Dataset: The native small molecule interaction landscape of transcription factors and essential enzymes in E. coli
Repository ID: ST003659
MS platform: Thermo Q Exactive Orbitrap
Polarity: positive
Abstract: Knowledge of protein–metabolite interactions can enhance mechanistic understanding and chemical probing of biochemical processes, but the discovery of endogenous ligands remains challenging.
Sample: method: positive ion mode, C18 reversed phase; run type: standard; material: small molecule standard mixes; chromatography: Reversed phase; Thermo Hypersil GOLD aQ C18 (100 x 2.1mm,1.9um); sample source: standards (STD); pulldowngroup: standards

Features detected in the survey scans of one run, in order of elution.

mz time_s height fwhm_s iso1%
164.967 32 4.4e5 6 -
179.954 32 3.8e5 5 -
154.993 32 3.8e5 5 -
223.963 32 3.7e5 5 -
262.953 32 3.6e5 6 -
221.006 32 3.1e5 6 -
214.970 32 3.0e5 6 -
168.961 32 3.0e5 5 -
354.958 32 2.9e5 6 -
263.954 32 2.8e5 6 -
256.960 33 1.1e8 8 -
228.965 33 3.0e6 6 3
307.988 33 2.3e6 5 9
324.947 33 1.5e6 5 -
294.991 33 1.4e6 6 -
225.010 33 9.7e5 7 -
259.958 33 9.3e5 6 -
273.004 33 8.8e5 8 -
205.970 33 8.1e5 10 -
278.027 33 7.6e5 4 -
325.957 33 6.1e5 4 -
234.037 33 5.6e5 5 -
386.002 33 5.0e5 4 -
387.903 33 3.5e5 6 -
356.041 33 2.7e5 6 -
402.890 34 4.6e6 8 12
326.965 34 3.9e6 5 10
297.004 34 3.4e6 5 8
240.987 34 3.2e6 8 6
209.964 34 2.8e6 15 -
255.963 34 1.9e6 7 -
237.960 34 1.0e6 19 20
248.951 34 4.8e5 5 -
295.873 34 2.8e5 10 -
178.946 35 2.8e7 14 3
324.876 35 4.2e6 16 7
284.930 35 2.9e6 14 4
176.951 35 1.8e6 14 -
392.861 35 8.5e5 9 13
214.975 35 7.5e5 4 -
